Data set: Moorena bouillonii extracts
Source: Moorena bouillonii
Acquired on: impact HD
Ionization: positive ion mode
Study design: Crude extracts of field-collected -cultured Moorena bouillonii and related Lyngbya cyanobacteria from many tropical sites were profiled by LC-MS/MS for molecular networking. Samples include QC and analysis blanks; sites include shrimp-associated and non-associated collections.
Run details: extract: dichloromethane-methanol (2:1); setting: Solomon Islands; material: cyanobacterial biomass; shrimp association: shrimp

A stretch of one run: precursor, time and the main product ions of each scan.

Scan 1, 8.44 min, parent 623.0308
large [over 15%] at m/z 413.9718; 477.9847; 540.0041; 558.0143; 623.0308.
small [up to 15%] at m/z 331.9427; 351.9517; 371.9598; 393.9627; 395.9626; 414.9573; 415.9832; 455.9815; 457.9784; 475.9860; 541.0055; 619.5947; 620.5763.

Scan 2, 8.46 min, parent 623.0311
large [over 15%] at m/z 393.9637; 455.9821; 475.9894; 477.9861; 540.0047; 558.0167; 623.0317.
small [up to 15%] at m/z 125.9656; 331.9423; 351.9531; 352.9357; 395.9577; 413.9713; 415.9698; 457.9823; 541.0079; 619.5944; 620.5803.

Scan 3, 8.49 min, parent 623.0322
large [over 15%] at m/z 331.9410; 393.9646; 413.9684; 455.9831; 475.9899; 477.9860; 540.0046; 558.0137; 623.0311.
small [up to 15%] at m/z 125.9658; 289.9310; 351.9530; 352.9315; 415.9664; 541.0060; 619.5941; 620.5707; 620.6128.

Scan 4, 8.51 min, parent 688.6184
large [over 15%] at m/z 685.4374; 686.4404; 688.6177.
small [up to 15%] at m/z 155.0259; 168.0357; 169.0444; 330.3113; 392.1922; 599.5804; 600.5259; 600.5795; 685.5669; 685.6074; 685.6679; 686.6485.

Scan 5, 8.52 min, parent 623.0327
large [over 15%] at m/z 393.9655; 455.9795; 477.9848; 540.0041; 558.0145; 620.5924; 623.0320.
small [up to 15%] at m/z 287.9345; 331.9424; 351.9543; 413.9684; 415.9610; 475.9872; 478.9848; 541.0091; 619.5977; 620.3877; 621.4008.

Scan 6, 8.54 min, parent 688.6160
large [over 15%] at m/z 685.4379; 686.4382; 688.6166.
small [up to 15%] at m/z 168.0369; 330.3046; 406.3133; 599.5843; 600.5338; 601.5367; 618.5318; 685.5977; 685.6709; 686.5685; 686.6719.

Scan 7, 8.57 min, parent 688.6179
large [over 15%] at m/z 685.4395; 686.4393; 688.6185.
small [up to 15%] at m/z 168.0361; 169.0434; 330.3089; 378.2826; 406.3197; 408.3169; 599.5690; 600.5305; 600.5803; 601.5242; 618.5363; 685.6093; 685.6722; 686.5843; 686.6750.

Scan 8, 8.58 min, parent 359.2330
large [over 15%] at m/z 359.2321.

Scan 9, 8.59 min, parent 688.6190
large [over 15%] at m/z 685.4371; 686.4412; 688.6190.
small [up to 15%] at m/z 168.0352; 225.1130; 330.3107; 374.2549; 406.3217; 599.5778; 600.5301; 600.5739; 602.5304; 618.5288; 685.6688; 686.5802; 686.6820.

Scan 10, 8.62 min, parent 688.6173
large [over 15%] at m/z 685.4361; 686.4402; 688.6192.
small [up to 15%] at m/z 123.0169; 168.0337; 330.3052; 406.3128; 407.3224; 420.3377; 599.5741; 600.5224; 602.5264; 685.3557; 685.6725; 686.6319; 686.6823.

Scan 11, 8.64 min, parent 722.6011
large [over 15%] at m/z 685.4378; 722.6023.
small [up to 15%] at m/z 104.0329; 105.0404; 137.0336; 221.1005; 251.1111; 295.1398; 439.2022; 600.5287; 618.5392; 686.4423; 719.5739; 719.6353; 720.5878; 720.6805.

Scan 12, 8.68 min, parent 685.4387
large [over 15%] at m/z 685.4387.
small [up to 15%] at m/z 123.0118; 195.0413; 283.2467; 297.2650; 311.2805; 380.2083; 599.5840; 600.5355; 618.5353; 650.5599; 651.5569; 682.4808; 682.5634; 682.6331; 683.4325; 683.5633; 683.6462.

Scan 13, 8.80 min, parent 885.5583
large [over 15%] at m/z 885.5576.
small [up to 15%] at m/z 473.2306; 515.2458; 575.2629; 576.2679; 591.2603; 593.2743; 610.2725; 882.5007.

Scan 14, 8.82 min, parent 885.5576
large [over 15%] at m/z 885.5572.
small [up to 15%] at m/z 123.0121; 437.2154; 515.2419; 575.2630; 576.2685; 591.2617; 609.2762; 825.5364.

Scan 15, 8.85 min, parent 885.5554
large [over 15%] at m/z 885.5538.
small [up to 15%] at m/z 515.2415; 575.2651; 576.2622; 593.2847; 594.2745; 608.2587; 609.2709; 825.5315; 826.5380.

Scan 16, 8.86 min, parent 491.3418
large [over 15%] at m/z 209.0978; 322.1890; 491.3408.
small [up to 15%] at m/z 210.1012; 323.1908; 489.2918; 489.3430; 489.4947.

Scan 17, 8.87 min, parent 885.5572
large [over 15%] at m/z 885.5568.
small [up to 15%] at m/z 473.2271; 515.2463; 575.2620; 576.2719; 591.2637; 592.2789; 593.2802; 607.2623; 609.2698; 611.2546; 825.5406; 826.5577; 883.7945.

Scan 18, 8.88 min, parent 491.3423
large [over 15%] at m/z 209.0974; 322.1889; 491.3426.
small [up to 15%] at m/z 179.0473; 209.0582; 210.1028; 323.1446; 323.1913; 489.2976; 489.3839.

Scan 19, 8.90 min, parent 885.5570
large [over 15%] at m/z 885.5567.
small [up to 15%] at m/z 515.2409; 516.2424; 549.2518; 550.2479; 575.2673; 576.2701; 591.2648; 593.2731; 594.2430; 607.2542; 608.2600; 609.2687; 610.2669; 611.2570; 825.5424; 826.5307.

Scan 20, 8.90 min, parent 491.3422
large [over 15%] at m/z 209.0980; 322.1878; 323.1942; 491.3450.
small [up to 15%] at m/z 105.0408; 123.0133; 192.1141; 209.0641; 210.1012; 226.2350; 267.1058; 291.1500; 488.3087; 489.3278.

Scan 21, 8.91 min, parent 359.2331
large [over 15%] at m/z 359.2324.
small [up to 15%] at m/z 105.0408.

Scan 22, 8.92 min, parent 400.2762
large [over 15%] at m/z 400.2757.
small [up to 15%] at m/z 137.0339; 138.0396; 211.0771; 253.1291; 364.3094; 398.2623.

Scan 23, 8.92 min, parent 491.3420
large [over 15%] at m/z 209.0979; 322.1895; 491.3430.
small [up to 15%] at m/z 123.0130; 209.0619; 210.1025; 237.0909; 323.1928; 489.3296.

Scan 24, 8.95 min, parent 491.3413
large [over 15%] at m/z 209.0982; 322.1866; 491.3427.
small [up to 15%] at m/z 179.0488; 181.0630; 210.1013; 323.1925; 423.2008; 488.3120; 489.3293.

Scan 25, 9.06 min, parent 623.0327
large [over 15%] at m/z 331.9451; 455.9855; 475.9902; 477.9854; 540.0034; 558.0102; 623.0306.
small [up to 15%] at m/z 269.9237; 351.9503; 373.9566; 393.9641; 413.9693; 415.9637; 457.9776; 541.0105; 619.5972; 620.5865; 621.3965.

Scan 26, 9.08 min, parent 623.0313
large [over 15%] at m/z 393.9639; 413.9727; 415.9674; 455.9852; 475.9921; 477.9832; 540.0045; 558.0173; 620.5817; 623.0329.
small [up to 15%] at m/z 125.9646; 331.9467; 351.9529; 373.9497; 457.9789; 478.9811; 541.0028; 619.5904.

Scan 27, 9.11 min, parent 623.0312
large [over 15%] at m/z 331.9428; 393.9648; 455.9848; 475.9910; 477.9842; 540.0040; 558.0145; 623.0325.
small [up to 15%] at m/z 287.9333; 289.9346; 351.9517; 373.9557; 395.9608; 413.9723; 415.9672; 541.0007; 619.6085; 620.5959.

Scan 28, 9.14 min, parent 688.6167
large [over 15%] at m/z 685.4370; 686.4395; 688.6177.
small [up to 15%] at m/z 155.0270; 168.0385; 210.0837; 211.0800; 406.3186; 599.5703; 600.5229; 601.5320; 602.5269; 618.5475; 619.5374; 620.5353; 685.5832; 685.6625; 686.6673.

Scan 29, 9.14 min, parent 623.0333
large [over 15%] at m/z 393.9650; 475.9901; 477.9859; 540.0044; 558.0180; 623.0313.
small [up to 15%] at m/z 269.9235; 290.9119; 331.9471; 351.9524; 413.9717; 415.9681; 455.9837; 457.9786; 541.0089; 619.5916; 620.5732; 620.6144.

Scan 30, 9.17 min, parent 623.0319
large [over 15%] at m/z 393.9661; 455.9850; 475.9901; 477.9876; 540.0038; 558.0157; 623.0307.
small [up to 15%] at m/z 289.9301; 331.9457; 351.9527; 353.9486; 413.9695; 415.9652; 457.9796; 541.0073; 619.5970; 620.5739; 620.6070.

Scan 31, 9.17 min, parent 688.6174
large [over 15%] at m/z 685.4359; 686.4428; 688.6175.
small [up to 15%] at m/z 123.0167; 168.0358; 237.0916; 330.3046; 382.2081; 408.3739; 420.3343; 599.5799; 600.5284; 601.5439; 602.5203; 618.5297; 685.6760; 686.5934; 686.6711.

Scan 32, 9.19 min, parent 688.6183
large [over 15%] at m/z 685.4354; 686.4394; 688.6183.
small [up to 15%] at m/z 168.0371; 169.0450; 177.0688; 311.1410; 330.3023; 365.2715; 378.2883; 406.3152; 420.3328; 600.5229; 618.5409; 620.5471; 685.6713; 686.6212; 686.6735.

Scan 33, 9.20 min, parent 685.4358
large [over 15%] at m/z 685.4373.
small [up to 15%] at m/z 121.0379; 123.0147; 168.0357; 283.2505; 297.2715; 311.2823; 380.2111; 443.3357; 497.2386; 599.5684; 600.5259; 651.5463; 682.6343; 682.7053; 683.3660; 683.5627; 683.6283.

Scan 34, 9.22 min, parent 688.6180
large [over 15%] at m/z 685.4379; 686.4438; 688.6190.
small [up to 15%] at m/z 169.0426; 330.3055; 365.2796; 378.2819; 406.3140; 408.3144; 599.5812; 600.5347; 618.5453; 619.5412; 685.6097; 685.6748; 686.6005; 686.6547; 686.7010.

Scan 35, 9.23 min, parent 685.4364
large [over 15%] at m/z 685.4359.
small [up to 15%] at m/z 155.0272; 283.2512; 297.2697; 311.2872; 330.3053; 350.2468; 599.5756; 600.5273; 600.5743; 618.5430; 650.5536; 651.5671; 682.6249; 682.6938; 683.5862; 683.6375; 683.7295.

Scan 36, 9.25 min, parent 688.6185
large [over 15%] at m/z 685.4359; 686.4405; 688.6191.
small [up to 15%] at m/z 155.0287; 168.0347; 169.0422; 225.1120; 252.1404; 330.3055; 366.2503; 380.3757; 599.5692; 600.5250; 601.5314; 602.5293; 618.5342; 685.6827; 686.6591.

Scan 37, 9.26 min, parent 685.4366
large [over 15%] at m/z 685.4357.
small [up to 15%] at m/z 283.2516; 294.1888; 297.2643; 311.2829; 312.2889; 352.2718; 398.3643; 400.2724; 406.3272; 599.5824; 600.5216; 618.5349; 650.5558; 682.6346; 682.6951; 683.4327; 683.6395.

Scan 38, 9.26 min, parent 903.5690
large [over 15%] at m/z 536.2441; 537.2446; 538.2515; 607.2587; 608.2628; 609.2655; 886.5624; 887.5650; 888.5789.
small [up to 15%] at m/z 535.2363; 547.2307; 553.2205; 579.2706; 610.2656; 625.2739; 626.2729; 885.5516; 903.5737.

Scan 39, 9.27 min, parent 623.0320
large [over 15%] at m/z 393.9648; 455.9840; 475.9891; 477.9849; 540.0035; 558.0147; 623.0323.
small [up to 15%] at m/z 125.9657; 269.9269; 287.9355; 289.9314; 331.9448; 333.9389; 351.9520; 413.9700; 415.9684; 478.9836; 541.0070.

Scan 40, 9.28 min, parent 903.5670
large [over 15%] at m/z 536.2365; 537.2426; 538.2565; 607.2564; 608.2615; 609.2598; 625.2673; 886.5635; 887.5638; 888.5737; 903.5634.
small [up to 15%] at m/z 477.2270; 492.2435; 503.2414; 521.2204; 535.2336; 547.2282; 548.2396.

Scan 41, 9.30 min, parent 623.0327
large [over 15%] at m/z 393.9638; 455.9832; 475.9904; 477.9859; 540.0035; 558.0136; 623.0315.
small [up to 15%] at m/z 287.9351; 289.9301; 291.9275; 331.9442; 351.9511; 353.9466; 373.9551; 413.9705; 415.9668; 457.9795; 541.0057.

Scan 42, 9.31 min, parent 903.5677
large [over 15%] at m/z 536.2386; 537.2476; 538.2523; 607.2562; 608.2627; 609.2623; 886.5645; 887.5648; 888.5753; 903.5719.
small [up to 15%] at m/z 448.2157; 477.2224; 492.2486; 522.2166; 535.2339; 606.2434; 625.2670; 885.5421.

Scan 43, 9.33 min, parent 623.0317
large [over 15%] at m/z 393.9636; 415.9663; 455.9834; 475.9898; 477.9866; 540.0037; 558.0172; 623.0317.
small [up to 15%] at m/z 245.9217; 289.9315; 290.9136; 331.9438; 351.9510; 353.9463; 373.9568; 413.9708; 457.9788; 541.0070.

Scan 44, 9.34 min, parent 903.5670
large [over 15%] at m/z 536.2386; 537.2432; 538.2598; 607.2552; 608.2617; 609.2627; 625.2635; 886.5643; 887.5657; 888.5739; 903.5690.
small [up to 15%] at m/z 477.2269; 492.2428; 521.2149; 535.2264; 579.2585; 626.2701; 885.5516.

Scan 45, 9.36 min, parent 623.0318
large [over 15%] at m/z 393.9635; 455.9820; 475.9903; 477.9864; 540.0041; 558.0156; 623.0322.
small [up to 15%] at m/z 125.9651; 269.9232; 289.9312; 331.9434; 351.9509; 353.9482; 373.9571; 413.9711; 415.9677; 457.9786; 541.0060.

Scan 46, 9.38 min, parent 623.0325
large [over 15%] at m/z 393.9649; 455.9819; 475.9906; 477.9860; 540.0043; 558.0150; 623.0327.
small [up to 15%] at m/z 269.9246; 287.9364; 289.9307; 290.9165; 331.9454; 351.9510; 413.9706; 415.9652; 457.9777; 478.9838; 541.0113.

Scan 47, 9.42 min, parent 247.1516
large [over 15%] at m/z 124.0606; 148.0638.
small [up to 15%] at m/z 165.0907.

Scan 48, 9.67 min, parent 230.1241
large [over 15%] at m/z 107.0314; 118.9393; 124.0605; 149.0587; 189.0959; 230.1245.
small [up to 15%] at m/z 101.9320; 108.0348; 116.9264; 117.9334; 119.9455; 120.9377; 128.9379; 148.0635; 150.9366; 157.0508.

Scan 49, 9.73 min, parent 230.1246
large [over 15%] at m/z 107.0313; 118.9410; 124.0610; 148.0626; 149.0593; 230.1241.
small [up to 15%] at m/z 86.9116; 108.0373; 115.9413; 117.9348; 147.9270.

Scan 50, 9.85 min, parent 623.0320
large [over 15%] at m/z 393.9641; 455.9830; 475.9900; 477.9860; 540.0043; 558.0156; 623.0321.
small [up to 15%] at m/z 269.9232; 289.9315; 290.9166; 331.9438; 333.9400; 351.9526; 353.9478; 413.9708; 415.9670; 457.9808; 541.0062.

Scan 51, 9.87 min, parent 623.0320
large [over 15%] at m/z 393.9642; 455.9838; 475.9898; 477.9860; 540.0043; 558.0153; 623.0318.
small [up to 15%] at m/z 269.9238; 289.9318; 291.9282; 331.9447; 351.9515; 353.9463; 395.9610; 413.9711; 415.9664; 457.9775; 541.0078.

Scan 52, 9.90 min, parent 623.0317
large [over 15%] at m/z 393.9638; 455.9834; 475.9898; 477.9862; 540.0039; 558.0151; 623.0325.
small [up to 15%] at m/z 287.9366; 289.9320; 331.9442; 351.9511; 373.9565; 395.9610; 413.9721; 415.9668; 457.9784; 478.9834; 541.0072.

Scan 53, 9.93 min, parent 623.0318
large [over 15%] at m/z 393.9637; 455.9830; 475.9893; 477.9852; 540.0040; 558.0150; 623.0317.
small [up to 15%] at m/z 269.9238; 287.9354; 289.9314; 290.9140; 291.9277; 331.9442; 351.9509; 413.9706; 415.9673; 457.9800; 541.0067.

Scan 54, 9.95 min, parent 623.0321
large [over 15%] at m/z 393.9647; 455.9835; 475.9903; 477.9855; 540.0039; 558.0150; 623.0319.
small [up to 15%] at m/z 269.9230; 289.9318; 290.9152; 331.9443; 351.9519; 353.9462; 395.9609; 413.9713; 415.9666; 457.9807; 541.0074.
